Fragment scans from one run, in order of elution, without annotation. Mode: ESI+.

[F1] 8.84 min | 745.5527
195.0049 33
202.0957 14
204.0810 12
216.9368 17
247.0469 13
247.2353 12
261.2203 30
267.2664 13
306.2731 13
309.2625 17
335.2264 15
386.2265 19
503.2639 13
575.4927 27
602.5383 14
603.5287 100
604.5340 61
605.5533 30
706.0422 13
708.6168 24
742.4417 24
745.5459 22

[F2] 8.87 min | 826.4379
184.0715 14
225.0440 9
322.1235 6
324.7801 7
331.2188 7
336.0503 7
366.2422 7
462.9747 9
480.3379 10
512.1953 6
523.4647 8
532.3629 8
537.4911 6
643.5072 8
645.5312 6
652.0522 7
717.4261 7
741.0989 8
743.3832 6
766.5842 6
824.6506 8
826.4456 100

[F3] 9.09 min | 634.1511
223.0667 6
224.0690 5
225.0421 12
226.0410 6
227.0470 6
281.0494 5
285.0032 6
287.0070 9
288.0124 6
289.0068 7
299.0599 14
300.0644 6
301.0605 13
355.0693 11
356.0705 12
357.0681 26
358.0681 26
359.0681 8
360.0277 7
360.0616 6
361.0296 7
634.1538 100

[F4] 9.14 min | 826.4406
184.0836 3
185.1275 4
192.1346 4
195.0002 4
206.0543 3
226.9839 4
277.2096 4
282.1360 3
298.3001 4
321.3229 3
322.1490 4
389.3948 4
480.3326 3
483.2986 3
548.4290 3
569.3392 4
585.4729 3
604.7754 4
642.5129 4
804.6620 4
811.4973 4
826.4396 100

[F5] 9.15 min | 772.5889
179.1453 9
184.0746 100
195.0028 20
268.8126 6
278.1818 8
422.3204 7
443.6957 8
449.2935 6
457.2757 6
492.9652 7
513.2920 6
532.4985 6
575.5141 7
577.5425 8
581.5337 12
589.5176 14
597.3138 7
601.5091 10
616.4935 6
679.4539 7
741.4274 7
772.5925 7

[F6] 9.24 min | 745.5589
177.1681 8
184.0744 24
185.0753 12
194.9998 16
241.0694 8
247.0552 8
264.2347 8
308.2950 8
357.2447 8
361.1003 7
372.1023 7
422.4947 8
459.4842 8
493.3688 9
576.5330 11
601.5137 14
601.5479 9
603.5331 100
604.5393 34
605.5408 11
606.5436 10
745.5539 11

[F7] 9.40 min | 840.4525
184.0755 39
203.1797 14
241.1890 13
249.9107 15
284.2319 13
301.1535 13
325.2386 15
329.2113 14
336.1611 15
337.1740 13
403.2875 13
446.1931 13
452.2401 17
505.0027 14
511.9670 14
525.1886 14
561.5493 14
577.5189 20
603.5209 13
666.9874 15
783.5635 15
840.4518 100

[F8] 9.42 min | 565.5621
207.0327 9
227.0723 8
248.1716 6
267.1205 7
279.2815 12
281.2923 17
282.2773 66
283.2890 36
284.2871 15
284.8072 8
285.1937 5
290.9548 9
299.0615 6
300.2956 6
309.3257 10
310.3094 100
311.3121 34
312.3224 11
348.2917 6
375.3184 7
546.5354 4
562.3700 6

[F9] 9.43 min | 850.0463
223.0626 10
257.2278 9
265.2476 11
365.2896 9
379.8939 9
449.2417 9
483.0751 9
522.3444 10
526.1272 8
553.0331 10
556.3808 13
575.5005 11
617.5221 9
674.4291 11
705.5060 9
793.4944 11
808.0063 100
808.9932 14
846.4576 9
846.6636 11
846.7142 12
847.6282 18

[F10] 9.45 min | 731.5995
184.0439 9
184.0743 100
231.2114 9
277.2094 9
305.2434 11
308.2972 9
311.1810 14
359.1516 10
466.1899 10
534.3906 10
549.3586 9
551.4412 11
576.5174 14
580.4224 11
589.5203 34
590.5552 10
591.5431 9
603.5804 10
621.4902 8
676.2863 10
685.6542 9
713.5911 10

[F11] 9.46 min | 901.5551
241.1988 18
263.2404 20
325.0083 17
335.0812 21
507.2020 21
545.2204 21
566.2493 23
575.2755 28
576.2767 19
602.5266 17
603.5391 43
605.2369 100
606.2192 20
622.2747 30
623.2485 58
624.2458 29
624.2928 17
625.2610 25
657.1838 18
762.4924 21
809.0006 17
901.5421 35

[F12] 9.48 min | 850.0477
187.1575 11
203.1747 10
225.0439 21
227.0753 12
242.0199 12
355.0680 16
360.0181 10
401.2955 10
477.1576 11
500.3189 11
534.4075 11
535.4706 13
575.4962 15
597.4910 10
785.3984 14
790.7017 17
808.0103 100
835.6359 10
846.6397 15
847.4749 15
847.5398 11
847.6412 30

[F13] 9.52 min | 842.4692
165.1827 15
184.0661 18
212.9765 9
215.0873 11
235.1514 10
305.9735 9
317.2530 8
346.9810 12
461.2565 9
505.0935 11
552.5275 9
615.5364 14
618.3842 9
618.5149 13
627.4708 9
759.4344 12
808.6009 13
839.5139 13
839.5658 16
840.4504 99
840.6339 22
842.4650 100

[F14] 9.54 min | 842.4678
184.0719 10
221.1080 6
251.0943 10
355.1897 6
361.0502 6
375.2525 6
407.2672 6
412.1758 6
439.3612 7
464.1324 7
503.2665 7
519.2780 5
530.4365 6
617.5248 6
671.4670 7
735.5765 5
763.5001 7
780.5605 5
828.6609 6
840.4432 34
840.6393 10
842.4684 100

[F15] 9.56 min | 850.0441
223.0735 8
225.0485 8
239.2338 9
299.0617 14
355.0688 34
364.1790 8
418.9935 7
438.2489 7
504.3363 8
575.5073 15
675.9682 11
684.8708 7
795.5634 9
807.4717 11
808.0032 100
808.9999 8
846.4794 7
846.5826 8
846.6479 16
847.4782 10
847.5297 11
847.6455 27

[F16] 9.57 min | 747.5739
184.0786 15
265.2346 6
286.2650 7
308.3019 6
458.3622 5
551.5023 10
567.4624 5
575.5016 27
576.5037 6
577.5115 7
591.2740 5
603.5285 16
604.5419 13
605.5626 14
633.4326 8
635.4534 8
732.5959 6
744.6424 9
745.5014 7
745.5505 15
745.6479 10
747.5729 100

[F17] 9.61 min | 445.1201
196.9725 13
202.1189 20
204.1812 14
207.0099 21
221.0857 18
225.0450 55
268.0459 14
281.0476 14
285.0059 27
299.0589 21
324.9844 15
326.9941 22
339.3010 13
341.0229 53
342.9980 36
359.0262 100
360.0247 35
361.0239 32
373.1389 14
429.0889 14
442.4412 17
443.2705 12

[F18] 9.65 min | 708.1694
224.0626 8
225.0506 11
262.2503 19
280.2629 24
285.0069 15
287.0139 15
298.2770 15
299.0609 12
300.0721 14
301.0581 11
355.0757 12
356.0666 20
357.0662 22
358.0638 22
359.0623 9
360.0269 9
361.0258 11
362.0278 17
432.0888 18
674.6419 11
692.6580 29
708.1699 100

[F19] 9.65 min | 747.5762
184.0767 21
194.9975 9
199.0779 6
211.1473 6
219.2086 6
250.2487 7
267.2532 6
281.1839 7
575.4971 22
576.5054 14
579.5335 10
603.5344 24
604.5307 10
605.5508 35
606.5499 7
633.4346 7
635.4461 23
636.4544 9
715.5302 6
745.5591 11
745.6308 11
747.5757 100

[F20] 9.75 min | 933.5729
317.1567 7
335.2387 7
399.2567 8
419.0089 7
581.2889 8
621.2758 9
621.5139 7
656.8057 7
805.5883 17
805.6272 11
806.6257 7
815.5425 8
831.5922 9
859.5537 16
901.5563 18
902.6208 8
913.6642 8
929.6331 8
930.5035 16
931.5215 19
931.7017 13
933.5740 100

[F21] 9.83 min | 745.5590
184.0741 12
193.1620 9
195.0075 14
204.1300 10
224.0623 11
233.1738 9
242.0745 9
265.2457 17
269.1800 10
333.2138 14
397.3884 10
490.4333 10
553.5013 9
573.4159 9
590.4649 9
603.5342 24
604.5319 15
605.5475 24
606.5528 13
743.5223 13
743.5908 14
745.5576 100

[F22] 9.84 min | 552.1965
207.0289 28
223.0612 44
225.0445 69
227.0159 14
267.0011 16
281.0488 48
283.0532 14
285.0043 42
296.2585 30
299.0618 100
300.0592 44
301.0617 32
325.8038 19
342.9989 19
355.0671 99
356.0746 48
357.0699 15
359.0256 30
374.0793 19
375.0776 17
419.1675 15
550.6357 53

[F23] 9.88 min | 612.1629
203.9866 11
223.0646 53
224.0698 23
225.0429 92
227.0246 23
227.0498 17
228.0229 26
239.0899 11
265.0198 13
281.0511 79
285.0094 42
299.0605 100
300.0636 15
301.0602 21
344.9736 13
355.0746 100
356.0699 43
357.0768 18
371.0995 13
373.0813 15
609.3332 35
610.5126 13

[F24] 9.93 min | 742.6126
195.0027 23
197.0811 36
219.2117 22
221.0452 89
239.0558 23
241.0749 100
242.0716 41
244.0722 20
262.2522 21
309.1052 19
334.1722 19
341.3109 19
525.4243 21
550.4820 28
551.5061 42
552.5018 27
601.5193 25
602.5588 21
603.5364 54
604.5277 19
710.6505 21
738.4330 22

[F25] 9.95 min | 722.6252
223.0727 7
241.0747 10
293.2115 8
294.2298 6
309.1901 9
313.2765 7
333.3087 7
382.3657 7
384.2567 7
386.1959 7
407.3719 9
409.3329 6
414.9005 5
471.7813 6
551.3211 13
551.5016 9
577.6078 8
578.5147 6
621.4921 6
720.5894 7
720.6432 7
722.6204 100

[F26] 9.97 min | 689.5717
192.0302 14
222.2266 13
243.2287 15
266.2032 15
313.2940 15
326.2850 19
327.2990 11
339.3094 13
369.3470 12
387.3501 12
411.3688 15
418.3176 14
429.2843 13
464.3718 14
575.4999 100
576.5176 20
589.5056 14
605.1150 14
675.5601 13
677.5706 15
686.6227 11
689.5643 44

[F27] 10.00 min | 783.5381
180.1388 7
184.0744 100
191.1434 12
208.9743 9
291.2146 9
291.2997 8
313.2630 7
319.2137 8
322.2764 8
356.0663 9
356.1814 7
417.2619 9
472.3877 9
536.2999 8
663.4695 9
719.5157 9
722.6279 26
723.6318 24
724.6358 23
763.6859 10
780.6073 8
781.1849 11

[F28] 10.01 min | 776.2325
223.0638 25
225.0422 15
266.9976 8
281.0511 10
285.0100 18
297.0838 7
299.0607 42
300.0643 6
341.0176 19
355.0705 100
356.0694 40
357.0690 17
359.0280 38
360.0310 8
361.0276 7
371.1060 21
373.0811 13
415.0367 9
416.0399 7
429.0896 16
430.0879 8
431.0851 7

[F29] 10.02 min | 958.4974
257.2292 17
282.2717 15
309.2877 14
310.2776 15
328.9225 15
347.2083 14
417.0304 13
594.2581 13
615.4766 13
681.3587 19
684.7185 16
722.6206 14
735.5146 13
787.1782 13
793.5449 15
802.5495 18
802.6005 15
944.5225 13
955.5638 15
956.5009 27
956.5447 20
958.4974 100

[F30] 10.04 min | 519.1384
239.0983 8
267.0111 16
281.0499 40
282.0570 11
283.0262 9
284.0451 10
285.0133 9
288.0164 11
289.2884 9
299.0598 100
300.0637 30
327.9681 10
344.9721 22
348.3591 10
402.2777 11
415.0346 13
438.4033 10
470.4302 8
483.4858 11
486.5036 12
516.4727 11
517.3676 9

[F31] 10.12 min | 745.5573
195.0072 17
201.1645 22
225.0419 27
231.2104 13
237.1590 15
239.0563 13
300.2848 20
311.3296 13
397.3914 23
415.0358 13
417.0426 13
522.3046 13
605.5489 12
633.4407 38
634.4265 22
709.6348 14
713.5328 13
741.5811 15
742.5833 18
743.5408 34
743.5881 32
745.5623 100

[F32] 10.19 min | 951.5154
539.2418 100
540.2416 30
561.2170 26
576.5016 14
592.1577 14
595.1868 20
615.2443 23
616.2676 20
617.2805 19
617.5086 18
637.2347 14
639.1605 24
674.1592 13
720.6513 13
770.0364 21
893.5502 57
894.5504 44
895.5507 16
895.5903 13
947.5042 19
948.5005 14
948.5450 25

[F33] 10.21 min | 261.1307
184.1062 5
188.1052 9
244.1680 13
261.1283 100

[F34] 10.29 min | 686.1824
207.0302 11
223.0624 71
225.0420 18
228.0208 15
253.2709 12
266.9972 21
268.0065 23
268.9877 12
281.0525 30
285.0098 35
299.0612 100
300.0650 27
301.0559 21
308.2330 12
321.2207 13
355.0670 87
356.0629 12
357.0623 32
359.0355 11
371.1012 34
372.1000 19
429.0893 19

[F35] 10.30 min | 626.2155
223.0619 52
225.0430 48
227.0219 20
228.0342 26
265.1927 13
266.9990 48
281.0504 40
285.0157 38
286.0098 36
299.0656 81
300.0597 21
301.0611 25
303.0212 53
341.0157 18
343.0099 15
355.0702 100
356.0694 88
357.0695 20
359.0288 44
360.0152 15
415.0348 18
624.5901 12

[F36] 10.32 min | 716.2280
223.0617 20
225.0404 20
237.0779 45
238.0776 10
268.9702 19
281.0505 21
285.0121 22
299.0616 27
300.0590 10
303.0347 19
342.0269 11
355.0712 100
356.0677 26
357.0630 10
358.0726 19
359.0265 78
360.0327 20
361.0303 17
372.1071 11
429.0912 10
431.0876 11
575.4973 11

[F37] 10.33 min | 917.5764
347.1866 4
551.2611 100
552.2679 71
553.2703 14
576.4032 5
578.2513 4
602.5259 4
606.2510 7
607.2595 9
608.2506 7
639.2817 62
640.2806 16
641.2894 6
643.7569 5
731.1032 5
789.9952 7
830.5762 15
831.5777 10
833.5825 6
885.5433 6
886.5752 6
917.5734 72

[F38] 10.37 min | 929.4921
226.1562 21
298.2477 13
300.0563 13
323.2835 18
355.0891 18
465.2642 15
550.1857 15
585.3953 17
589.1798 100
590.1846 25
591.1661 48
617.1588 14
648.1826 78
649.2006 43
650.1847 42
650.3069 20
650.4647 19
651.1840 23
673.4656 14
871.5875 19
927.6262 15
929.4911 13

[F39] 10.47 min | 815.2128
221.0826 47
225.0412 42
226.0411 19
239.0938 18
270.1624 22
282.0498 17
284.0445 18
285.0119 85
297.1027 15
299.0634 86
300.0639 28
341.0112 16
355.0701 100
355.1090 21
356.0656 30
359.0302 23
415.0285 20
416.0308 28
418.9928 38
419.9887 28
433.0592 16
639.9195 15

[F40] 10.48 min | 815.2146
221.0832 25
239.0970 44
240.0956 33
266.9991 23
269.0193 21
281.0522 19
285.0063 41
299.0623 65
300.0601 35
303.0303 18
339.0552 18
341.0339 21
355.0685 75
356.0677 44
357.0580 22
359.0284 100
360.0347 22
400.9876 42
415.0360 27
416.0389 18
418.9876 29
460.9470 18

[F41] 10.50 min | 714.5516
192.1105 10
201.1262 10
235.2367 14
296.8687 10
359.0215 10
384.3544 11
409.3866 9
412.3036 11
421.3329 11
433.3037 100
434.3119 60
435.3313 11
448.4362 10
524.8720 10
531.2849 9
535.3611 9
545.4698 9
575.4880 11
603.5294 15
613.4753 9
673.4860 13
695.5396 17

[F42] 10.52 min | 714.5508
186.1331 9
202.1375 6
239.1320 7
255.2156 10
269.2176 8
296.2964 7
297.2488 7
334.1366 9
378.3234 7
379.3265 11
423.3206 9
433.3093 100
434.3037 42
460.3415 7
523.4753 6
575.5009 11
575.5429 8
603.5250 11
655.5571 6
696.5360 12
712.5468 7
714.5466 37

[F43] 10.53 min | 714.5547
203.1798 7
214.1723 4
223.0672 4
231.0712 4
239.1708 5
282.1701 5
313.2538 4
317.2023 5
332.2275 4
378.3220 7
379.4182 4
407.3704 5
412.3026 6
433.3065 100
434.3041 16
435.3141 5
440.3304 5
524.4229 5
597.5150 5
599.4882 7
714.5603 11

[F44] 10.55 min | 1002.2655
223.0622 49
225.0545 14
226.0380 14
227.0343 13
248.1280 13
281.0533 14
285.0119 22
299.0634 58
300.0590 21
301.0486 14
355.0697 100
356.0586 13
357.0665 30
359.0270 54
371.1261 17
373.0790 29
415.0420 19
429.0803 27
430.0845 44
431.1055 14
432.0871 14
504.1053 25

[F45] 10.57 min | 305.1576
191.1190 15
194.1115 8
219.0743 14
230.1164 7
253.9065 13
258.8863 8
303.1396 11
305.1558 100

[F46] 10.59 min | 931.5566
239.1788 10
503.2436 38
504.2419 36
505.2560 10
535.3035 11
574.2062 10
579.2567 13
589.1954 8
591.1743 10
597.4932 9
597.9097 13
613.4739 9
650.1930 9
655.2738 9
755.5740 12
813.5073 10
813.5413 10
814.5281 19
857.5702 9
872.5333 10
900.5310 18
931.5481 100

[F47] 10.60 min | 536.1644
223.0646 5
225.0432 9
239.0954 9
281.0511 34
282.0512 9
283.0360 6
299.0614 100
300.0620 26
301.0595 13
326.9661 10
341.0188 6
344.9758 25
345.9779 7
346.9760 4
359.0277 11
415.0366 14
416.0365 6
417.0354 4

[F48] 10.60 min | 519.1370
225.0418 12
226.0395 25
229.0187 18
231.0093 12
241.0926 18
262.1638 10
267.0096 12
281.0540 24
284.0304 16
299.0630 100
300.0592 46
301.0624 28
326.9611 11
327.9760 11
328.9552 15
341.0148 20
344.9707 61
347.9862 12
359.0187 17
361.0178 12
485.3264 11
517.5246 19

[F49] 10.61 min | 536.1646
223.0636 5
225.0436 9
239.0952 8
281.0509 33
282.0512 8
283.0352 6
299.0615 100
300.0615 26
301.0596 15
326.9668 12
341.0166 5
344.9763 22
345.9768 7
359.0284 12
360.0274 4
415.0374 17
416.0370 5

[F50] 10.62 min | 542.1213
222.0849 6
223.0668 6
225.0456 6
241.0945 8
281.0522 12
282.0628 7
283.0480 23
284.0500 13
285.0407 11
299.0611 22
300.0625 18
301.0603 52
302.0630 20
303.0556 14
346.9716 17
347.9771 7
348.9710 12
361.0234 8
362.0217 6
417.0358 8
418.0261 11
542.1206 100

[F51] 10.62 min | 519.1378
221.0958 5
225.0358 5
240.1047 4
265.0200 5
266.9944 5
281.0497 22
283.0444 8
298.2449 5
299.0607 100
300.0633 18
326.9724 5
327.9648 9
342.9888 5
344.9783 18
346.9741 10
347.1979 5
357.0518 5
359.0278 7
361.0246 5
473.3129 7
517.3812 7
517.5483 5

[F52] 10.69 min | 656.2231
201.1792 7
223.0711 8
224.0641 6
237.0789 100
238.0757 32
239.0753 13
299.0519 6
311.1060 5
312.1075 7
313.0970 7
321.2578 8
337.3159 5
343.1052 8
365.2823 6
399.0059 6
409.1488 6
419.1489 6
425.0490 8
519.4639 5
653.5880 8
654.4389 7
654.6217 8

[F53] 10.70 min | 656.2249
187.1512 6
195.1395 14
205.0482 7
223.0607 13
223.2019 8
237.0807 100
238.0788 32
239.0780 12
259.1714 8
273.1122 6
311.0992 31
334.2418 6
349.2463 6
383.2322 9
484.3897 7
487.4207 7
535.2055 8
538.5039 11
630.5845 7
645.3251 7
653.5676 7
654.5878 7

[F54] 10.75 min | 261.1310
174.8615 12
175.9957 9
183.0894 13
184.0974 14
196.1029 14
204.0915 13
221.1431 15
261.1320 100

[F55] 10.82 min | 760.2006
174.1285 10
223.0631 62
225.0774 8
227.0288 14
229.0080 7
281.0528 26
285.0074 28
287.0164 9
297.0817 11
299.0619 81
300.0628 13
303.0149 7
341.0179 16
355.0686 100
356.0685 28
357.0633 13
360.0342 15
371.1033 22
374.0755 7
429.0912 20
575.4940 7
705.2098 7

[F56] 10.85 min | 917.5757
278.1939 25
357.0638 21
449.3729 28
551.2643 100
552.2614 31
577.2473 22
579.2480 25
607.2518 34
609.2652 33
636.2839 21
637.2681 29
637.3123 36
638.3140 54
639.2770 42
639.3010 40
640.2747 36
885.5755 32
887.5573 25
915.1601 24
915.5806 27
915.7154 41
917.5712 89

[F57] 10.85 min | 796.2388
223.0670 23
224.0657 25
225.0607 15
237.0779 40
238.0807 26
239.0774 26
241.0929 20
281.0477 20
299.0607 42
300.0615 27
301.0592 33
341.0147 16
343.0097 33
355.0729 28
356.0710 48
357.0674 100
358.0669 20
359.0254 29
360.0273 19
361.0282 30
373.0937 21
430.0925 17

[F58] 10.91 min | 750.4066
167.9967 8
241.1966 9
243.1332 12
278.2243 9
296.1790 11
296.2273 11
304.2640 9
327.2666 10
363.2132 9
392.1836 8
408.3109 20
429.3820 11
537.2251 7
575.5013 10
590.5200 9
709.3854 100
710.3834 33
711.3776 66
712.3879 16
712.6730 7
747.4676 8
747.6745 10

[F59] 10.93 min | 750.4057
190.1610 8
219.1705 9
313.2774 10
377.3321 8
408.3078 18
409.3054 12
409.3889 11
419.1993 8
423.3576 12
451.3463 8
563.4843 8
604.0373 9
698.5621 8
709.3763 100
710.3891 66
711.3806 68
712.3784 48
746.5588 8
746.6577 10
747.4572 9
747.6304 8
748.6351 18

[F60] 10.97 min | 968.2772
229.0225 22
240.0913 13
285.0075 25
299.0585 17
341.0234 14
343.0061 24
355.0681 100
356.0742 29
357.0714 24
359.0320 24
361.0314 22
372.1039 22
415.0309 14
429.1011 25
430.0910 27
431.0775 18
460.9524 13
476.9987 24
503.1144 15
644.8338 13
684.0272 17
899.7969 14

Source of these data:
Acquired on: maXis
Method: C18 reversed phase, ESI, maXis Q-TOF
Run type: blank
Project: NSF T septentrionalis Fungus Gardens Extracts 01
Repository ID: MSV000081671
